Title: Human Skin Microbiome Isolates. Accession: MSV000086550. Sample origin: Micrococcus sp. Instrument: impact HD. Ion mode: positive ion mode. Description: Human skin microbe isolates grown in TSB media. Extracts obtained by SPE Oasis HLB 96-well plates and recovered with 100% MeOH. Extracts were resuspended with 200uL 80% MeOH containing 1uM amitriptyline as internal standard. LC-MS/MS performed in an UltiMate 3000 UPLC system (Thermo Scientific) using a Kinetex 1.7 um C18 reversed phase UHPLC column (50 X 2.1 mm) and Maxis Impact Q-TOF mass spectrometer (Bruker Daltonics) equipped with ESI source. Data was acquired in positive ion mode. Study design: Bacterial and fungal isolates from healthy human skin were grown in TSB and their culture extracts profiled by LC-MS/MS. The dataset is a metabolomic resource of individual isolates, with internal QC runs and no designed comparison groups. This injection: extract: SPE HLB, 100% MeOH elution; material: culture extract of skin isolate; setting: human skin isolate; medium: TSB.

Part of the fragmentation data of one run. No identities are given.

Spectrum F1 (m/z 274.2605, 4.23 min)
#m/z (Th)	Rel. Int.
70.0299	82
88.0423	91
91.0208	65
102.0606	72
105.0407	113
106.0548	123
130.9739	98
143.0567	61
256.2518	140
274.2604	1000

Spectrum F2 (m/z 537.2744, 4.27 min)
#m/z (Th)	Rel. Int.
70.0300	467
84.0472	257
120.0527	221
129.0749	591
169.1114	276
226.1361	312
245.1091	211
263.1236	1000
391.2005	197
535.3864	195

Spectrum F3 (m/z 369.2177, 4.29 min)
#m/z (Th)	Rel. Int.
84.9948	321
110.0409	204
133.0746	160
161.0725	263
175.0894	1000
176.0932	223
193.1003	250
203.0854	320
221.0995	668
222.1060	178

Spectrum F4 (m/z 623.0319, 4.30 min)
#m/z (Th)	Rel. Int.
331.9431	130
393.9635	245
413.9702	166
415.9662	134
455.9828	208
475.9888	245
477.9851	408
540.0034	1000
558.0148	328
623.0317	856

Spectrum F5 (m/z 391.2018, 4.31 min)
#m/z (Th)	Rel. Int.
110.0424	42
120.0542	49
129.0766	81
130.9751	73
148.9890	78
155.0569	42
207.0782	46
239.9976	85
389.2119	521
391.2008	1000

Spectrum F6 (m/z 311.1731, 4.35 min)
#m/z (Th)	Rel. Int.
67.0182	136
109.0741	131
119.0557	116
135.0895	119
153.0288	178
166.9998	158
191.0897	143
209.0988	1000
237.0971	161
295.0466	135

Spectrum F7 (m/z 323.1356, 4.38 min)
#m/z (Th)	Rel. Int.
98.9527	110
110.0418	75
121.0034	41
130.9751	110
145.0731	46
166.9979	56
211.1287	71
251.1077	257
305.2008	52
323.1349	1000

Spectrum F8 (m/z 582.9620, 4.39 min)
#m/z (Th)	Rel. Int.
70.0293	199
110.0422	224
129.0758	212
169.1105	238
171.0539	206
226.1364	311
263.1256	1000
264.1273	246
266.1467	250
558.0098	211

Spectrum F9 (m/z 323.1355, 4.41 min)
#m/z (Th)	Rel. Int.
95.0540	58
98.9524	57
110.0410	52
130.9745	135
148.9860	126
165.0672	92
167.0013	47
251.1094	362
252.1090	49
323.1347	1000

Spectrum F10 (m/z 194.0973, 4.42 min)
#m/z (Th)	Rel. Int.
98.0292	61
106.0360	68
124.0857	87
134.0338	608
150.0309	255
151.0384	1000
152.0427	46
154.0498	91
166.0630	99
179.0723	142

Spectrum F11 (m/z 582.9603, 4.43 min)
#m/z (Th)	Rel. Int.
70.0302	222
110.0417	161
120.0532	255
129.0742	287
166.0643	181
169.1113	463
181.0750	179
197.1082	162
226.1371	194
263.1253	1000

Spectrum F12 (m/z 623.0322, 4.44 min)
#m/z (Th)	Rel. Int.
331.9438	143
393.9637	265
413.9699	164
415.9660	160
455.9824	226
475.9896	251
477.9849	426
540.0035	1000
558.0151	354
623.0319	909
